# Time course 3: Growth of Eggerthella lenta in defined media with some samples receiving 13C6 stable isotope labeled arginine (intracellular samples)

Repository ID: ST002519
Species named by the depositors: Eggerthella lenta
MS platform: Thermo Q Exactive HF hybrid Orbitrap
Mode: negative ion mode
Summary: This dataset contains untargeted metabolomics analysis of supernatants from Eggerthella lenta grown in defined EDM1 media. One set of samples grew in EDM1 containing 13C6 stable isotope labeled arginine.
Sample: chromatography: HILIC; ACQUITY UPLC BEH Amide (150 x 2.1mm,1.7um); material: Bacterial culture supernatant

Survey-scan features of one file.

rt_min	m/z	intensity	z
9.67	148.9391	2.4e4	-
9.67	163.9136	2.1e4	-
9.67	476.8339	1.3e4	-
9.67	390.8412	1.3e4	-
9.67	359.8455	1.3e4	-
9.67	200.8904	1.3e4	-
9.67	344.8517	9.2e3	-
9.67	336.8660	8.3e3	-
9.69	262.9120	2.7e4	-
9.69	182.9194	2.3e4	-
9.69	89.9258	1.9e4	-
9.69	211.9147	1.9e4	-
9.69	408.8473	1.8e4	-
9.69	357.8502	1.7e4	-
9.69	478.8303	1.2e4	-
9.69	174.8641	1.0e4	-
9.69	150.9345	1.0e4	-
9.70	209.9191	5.1e4	-
9.70	92.9291	3.6e4	-
9.70	342.8550	3.4e4	-
9.70	340.8602	3.3e4	-
9.70	228.9048	2.9e4	-
9.70	198.8949	2.8e4	-
9.70	396.8915	2.5e4	-
9.70	196.9220	1.3e4	-
9.70	277.9067	1.3e4	-
9.70	286.8415	1.2e4	-
9.70	165.9293	9.8e3	-
9.70	91.9213	8.9e3	-
9.70	298.8203	7.7e3	-
9.70	252.9166	7.2e3	-
9.72	100.9153	1.6e4	-
9.72	182.9004	1.1e4	-
9.72	193.9269	9.8e3	-
9.72	398.8869	8.5e3	-
9.72	374.8405	8.5e3	-
9.74	328.9040	4.8e4	-
9.74	215.8850	8.1e3	-
9.74	242.9001	7.7e3	-
9.74	165.9090	7.5e3	-
9.75	113.0087	1.2e4	-
9.75	125.8732	7.8e3	-
9.75	283.8726	7.6e3	-
9.78	119.9242	9.0e3	-
9.79	144.9301	1.1e4	-
9.80	117.0212	1.3e4	-
9.80	200.8513	8.3e3	-
9.81	310.9314	1.1e4	-
9.81	345.8944	9.4e3	-
9.81	384.9359	7.5e3	-
9.83	354.8289	9.1e3	-
9.83	322.8871	7.7e3	-
9.84	112.9886	1.6e4	-
9.84	100.9356	1.2e4	-
9.85	61.9971	2.4e4	-
9.85	115.9160	1.6e4	-
9.85	116.0582	1.1e4	-
9.85	186.8882	7.2e3	-
9.87	115.9439	4.3e4	-
9.87	146.9986	2.2e4	-
9.87	146.9277	1.5e4	-
9.87	212.1331	1.5e4	-
9.87	113.0075	1.5e4	-
9.87	126.8811	7.9e3	-
9.87	200.0931	7.9e3	-
9.88	128.0627	1.0e4	-
9.88	191.9465	7.8e3	-
9.88	333.9383	7.2e3	-
9.89	281.8725	1.3e4	-
9.89	162.9312	1.1e4	-
9.89	249.9349	1.0e4	-
9.90	100.9151	2.0e4	-
9.90	112.9637	1.5e4	-
9.90	125.0356	8.9e3	-
9.90	185.0932	7.7e3	-
9.92	115.9445	3.3e4	-
9.92	189.9317	3.1e4	-
9.92	61.9797	2.3e4	-
9.92	145.9417	1.7e4	-
9.92	100.9532	1.4e4	-
9.92	113.0087	1.3e4	-
9.92	116.0131	9.8e3	-
9.92	238.9130	9.5e3	-
9.92	173.9697	7.7e3	-
9.93	117.9191	7.0e4	-
9.93	115.8983	4.3e4	-
9.93	218.8766	2.7e4	-
9.93	61.9976	2.0e4	-
9.93	115.9164	1.7e4	-
9.93	212.0199	1.5e4	-
9.93	117.0437	1.0e4	-
9.93	128.0088	9.2e3	-
9.93	214.0812	7.9e3	-
9.94	216.9189	2.8e4	-
9.94	143.9156	2.3e4	-
9.94	237.8883	1.4e4	-
9.94	316.8443	1.4e4	-
9.94	161.9356	1.2e4	-
9.95	196.8853	7.8e4	-
9.95	161.9137	7.5e4	-
9.95	181.9378	6.2e4	-
9.95	194.9281	5.8e4	-
9.95	179.8827	5.1e4	-
9.95	164.9476	4.5e4	-
9.95	153.8686	4.2e4	-
9.95	216.8539	4.1e4	1
9.95	259.8164	3.1e4	-
9.95	186.9296	2.9e4	-
9.95	169.8340	2.5e4	-
9.95	236.8780	2.0e4	-
9.95	336.8587	1.9e4	-
9.95	254.9173	1.7e4	-
9.95	238.8916	1.7e4	-
9.95	194.9371	1.2e4	-
9.95	282.8415	1.2e4	-
9.95	98.9644	1.1e4	-
9.95	164.9351	1.1e4	-
9.95	338.8166	1.1e4	-
9.95	218.9054	1.0e4	-
9.95	260.8737	9.9e3	-
9.95	154.8956	8.9e3	-
9.95	272.8297	8.8e3	-
9.95	97.9595	8.3e3	-
9.95	258.8191	8.2e3	-
9.95	200.8809	8.2e3	-
9.95	238.9012	7.4e3	-
9.97	257.8194	8.0e4	-
9.97	98.9560	4.6e4	-
9.97	199.8511	4.4e4	-
9.97	315.8337	3.0e4	-
9.97	264.8728	2.9e4	-
9.97	155.8657	2.8e4	-
9.97	167.8368	2.2e4	-
9.97	266.8731	1.4e4	-
9.97	171.8316	1.4e4	-
9.97	154.9189	1.3e4	-
9.97	247.8925	1.1e4	-
9.97	200.8514	1.1e4	-
9.97	334.8607	1.0e4	-
9.97	284.8393	9.3e3	-
9.97	173.9676	8.5e3	-
9.97	256.8223	8.4e3	-
9.97	210.9407	8.0e3	-
9.97	201.9579	7.9e3	-
9.97	232.8537	7.2e3	-
9.97	128.0382	7.2e3	-
9.98	245.8950	6.4e4	-
9.98	115.8969	3.6e4	-
9.98	194.8558	1.9e4	-
9.98	317.8306	1.8e4	-
9.98	196.8533	1.6e4	-
9.98	171.9106	1.5e4	-
9.98	198.8854	1.1e4	-
9.98	332.8599	1.0e4	-
9.98	221.8748	9.0e3	-
9.98	223.8724	7.8e3	-
10.00	216.8809	4.3e4	-
10.00	159.9392	2.1e4	-
10.00	220.8732	1.1e4	-
10.00	158.9391	8.0e3	-
10.02	226.9661	3.2e4	-
10.02	232.9224	1.3e4	-
10.02	304.9092	1.0e4	-
10.02	83.9308	7.5e3	-
10.02	127.9420	7.5e3	-
10.03	160.9761	3.3e4	-
10.03	115.9160	1.8e4	-
10.03	212.0635	1.0e4	-
10.03	92.0255	8.3e3	-
10.03	236.8876	8.2e3	-
10.03	268.8686	7.4e3	-
10.03	237.8978	7.2e3	-
10.04	159.9792	2.7e4	-
10.04	100.9519	1.7e4	-
10.04	212.1307	1.5e4	-
10.04	128.0616	9.8e3	-
10.04	332.8700	9.5e3	-
10.04	196.8773	7.4e3	-
10.04	202.9068	7.1e3	-
10.05	161.9030	1.1e4	-
10.07	119.0240	9.1e3	-
10.07	303.9135	7.9e3	-
10.08	100.9158	1.5e4	-
10.08	130.9837	1.4e4	-
10.08	210.9502	1.2e4	-
10.08	277.9066	7.1e3	-
10.11	144.8914	1.5e4	-
10.11	212.0173	1.3e4	-
10.11	227.9670	7.2e3	-
10.12	306.9094	8.5e3	-
10.13	294.9536	1.9e4	-
10.13	115.9159	1.6e4	-
10.13	173.9694	9.7e3	-
10.13	193.9269	9.2e3	-
10.13	371.9011	7.9e3	-
10.13	182.8715	7.9e3	-
10.15	91.0204	3.4e4	-
10.15	115.9448	2.7e4	-
10.15	116.9529	1.6e4	-
10.15	209.9492	1.4e4	-
10.15	100.9532	1.4e4	-
10.15	144.9569	1.3e4	-
10.15	212.1348	1.1e4	-
10.15	114.9890	9.9e3	-
10.15	192.9590	8.5e3	-
10.15	116.0592	7.8e3	-
10.16	115.9169	1.2e4	-
10.16	243.9564	1.0e4	-
10.16	312.8364	9.1e3	-
10.16	411.8815	7.1e3	-
10.17	117.0212	1.2e4	-
10.17	300.9197	9.8e3	-
10.20	115.9243	2.8e4	-
10.20	175.9687	2.0e4	-
10.20	116.9970	1.0e4	-
10.21	61.9794	2.4e4	-
10.22	146.9323	1.8e4	-
10.24	147.0002	1.5e4	-
10.24	112.9644	1.4e4	-
10.24	256.8465	9.3e3	-
10.25	98.0248	7.9e4	-
10.25	229.9011	2.6e4	-
10.25	116.0130	9.5e3	-
10.25	113.0087	9.4e3	-
10.25	117.0437	8.7e3	-
10.25	157.0983	7.4e3	-
10.26	101.9415	1.3e4	-
10.26	388.8422	1.1e4	-
10.28	100.9261	3.1e4	-
10.28	394.8911	1.9e4	-
10.28	166.8946	9.5e3	-
10.28	330.8996	9.2e3	-
10.28	307.8565	8.6e3	-
10.28	400.8575	7.1e3	-
10.29	146.9341	2.2e4	-
10.29	128.0095	9.0e3	-
10.30	115.8971	2.8e4	-
10.33	136.8917	4.2e4	-
10.33	194.8974	1.2e4	-
10.33	408.8238	8.1e3	-
10.34	91.0194	4.8e4	-
10.35	146.9980	2.4e4	-
10.35	116.0578	1.0e4	-
10.35	212.0871	9.2e3	-
10.36	173.9676	1.2e4	-
10.38	116.9063	1.4e4	-
10.38	144.8919	1.0e4	-
10.38	191.9283	8.1e3	-
10.38	100.9158	7.9e3	-
10.38	159.0663	7.9e3	-
10.38	186.1137	7.5e3	-
10.39	310.9313	4.3e4	-
10.39	115.8983	3.0e4	-
10.39	115.9247	2.4e4	-
10.39	164.8976	2.1e4	-
10.39	146.9721	1.3e4	-
10.39	294.9152	9.4e3	-
10.39	127.9419	8.9e3	-
10.39	150.0019	7.3e3	-
10.40	165.8945	7.0e4	-
10.40	119.9076	5.1e4	-
10.40	327.9215	1.6e4	-
10.40	268.8687	1.3e4	-
10.40	356.9244	9.0e3	-
10.40	100.9353	8.1e3	-
10.41	288.9368	2.2e4	-
10.41	130.9365	1.5e4	-
10.41	316.8973	1.2e4	-
10.43	147.9470	1.4e4	-
10.43	101.9242	8.3e3	-
10.45	226.9276	2.4e4	-
10.45	91.0003	1.8e4	-
10.47	85.9466	1.3e4	-
10.47	135.9024	7.7e3	-
10.47	125.8990	7.4e3	-
10.47	305.9178	7.4e3	-
10.48	175.9246	3.2e4	-
10.48	174.9152	1.9e4	-
10.48	173.8857	1.2e4	-
10.49	175.9595	6.5e4	-
10.49	146.9612	3.9e4	-
10.49	322.8870	2.6e4	-
10.49	174.9999	2.5e4	-
10.49	146.9998	2.0e4	-
10.49	116.9519	1.8e4	-
10.49	174.9472	1.6e4	-
10.49	310.8802	1.6e4	-
10.49	117.0434	1.4e4	-
10.49	212.1336	1.4e4	-
10.49	116.0583	1.3e4	-
10.49	173.9698	1.2e4	-
10.49	128.0619	1.0e4	-
10.49	394.8405	9.8e3	-
10.49	173.9175	9.5e3	-
10.49	273.8843	9.4e3	-
10.49	144.9564	8.4e3	-
10.49	208.9172	8.4e3	-
10.49	212.0635	8.3e3	-
10.49	100.0405	8.2e3	-
10.49	321.8892	7.6e3	-
10.50	372.9018	5.1e4	-
10.50	146.9616	3.6e4	-
10.50	434.8722	2.1e4	-
10.50	502.8600	1.7e4	-
10.50	365.8845	1.2e4	-
10.50	174.9646	1.1e4	-
10.50	508.8767	1.0e4	-
10.50	223.8397	9.7e3	-
10.50	330.8393	7.8e3	-
10.50	307.8565	7.1e3	-
10.52	192.9002	3.2e4	-
10.52	321.9046	2.9e4	-
10.52	121.9046	1.6e4	-
10.52	586.8203	9.2e3	-
10.52	130.9663	9.1e3	-
10.52	570.8474	8.2e3	-
10.52	200.8514	7.1e3	-
10.53	146.9608	4.2e4	-
10.53	176.9603	2.1e4	-
10.53	175.9302	1.6e4	-
10.53	117.0212	1.4e4	-
10.53	116.0374	1.2e4	-
10.53	308.9070	9.3e3	-
10.53	203.9291	8.0e3	-
10.53	206.9061	7.5e3	-
10.56	466.8169	1.3e4	-
10.56	212.0162	1.2e4	-
10.57	90.9876	5.0e4	-
10.57	208.9365	1.8e4	-
10.57	212.0197	1.6e4	-
10.58	248.9097	1.5e4	-
10.58	452.8455	9.0e3	-
10.58	242.1765	7.5e3	-
10.59	325.8625	2.8e4	-
10.59	518.8324	1.6e4	-
10.59	324.8822	1.4e4	-
10.59	314.8742	9.3e3	-
10.61	191.9464	6.7e4	-
10.61	450.8448	2.5e4	-
10.61	337.8771	2.0e4	-
10.61	378.9188	1.7e4	-
10.61	378.8681	1.1e4	-
10.61	520.8325	9.6e3	-
10.61	157.0983	7.8e3	-
10.62	171.9318	5.1e4	-
10.62	178.9491	4.2e4	-
10.62	335.8914	3.3e4	-
10.62	259.9339	2.7e4	-
10.62	246.8866	2.5e4	-
10.62	115.9154	8.0e3	-
10.64	440.8893	2.6e4	-
10.64	164.9273	2.2e4	-
10.64	390.8744	1.5e4	-
10.64	389.8921	1.4e4	-
10.64	176.9522	1.3e4	-
10.64	112.9637	1.2e4	-
10.64	116.0127	1.2e4	-
10.64	279.8569	9.4e3	-
10.64	326.8527	9.3e3	-
10.64	458.8625	8.9e3	-
10.64	94.9807	7.6e3	-
10.64	294.8855	7.2e3	-
10.65	91.0192	4.8e4	-
10.65	388.8743	4.2e4	-
10.65	174.9973	2.3e4	-
10.65	212.1311	1.5e4	-
10.65	173.9672	1.4e4	-
10.65	232.9148	7.9e3	-
10.65	178.8651	7.6e3	-
10.66	327.8595	1.4e4	-
10.66	100.9052	9.6e3	-
10.67	158.9392	1.4e4	-
10.70	174.9990	1.9e4	-
10.71	115.9439	1.4e4	-
10.71	113.0074	1.3e4	-
10.71	405.8645	1.2e4	-
10.71	524.8496	7.9e3	-
10.73	91.0190	4.1e4	-
10.73	174.9967	2.0e4	-
10.73	332.8700	7.9e3	-
10.74	100.9049	7.1e3	-
10.75	90.9877	5.0e4	-
10.75	174.9144	2.1e4	-
10.75	116.9055	1.5e4	-
10.75	115.8979	1.5e4	-
10.75	173.8842	1.2e4	-
10.75	310.8579	1.1e4	-
10.75	158.0460	1.1e4	-
10.75	92.0255	7.9e3	-
10.75	135.9021	7.3e3	-
10.78	146.9346	1.7e4	-
10.79	91.0005	1.8e4	-
10.81	91.0202	5.1e4	-
10.81	90.9885	3.4e4	-
10.81	212.1340	1.2e4	-
10.82	115.9446	1.2e4	-
10.82	117.0435	9.4e3	-
10.82	128.0629	7.2e3	-
10.83	456.8620	2.0e4	-
10.83	534.8049	8.8e3	-
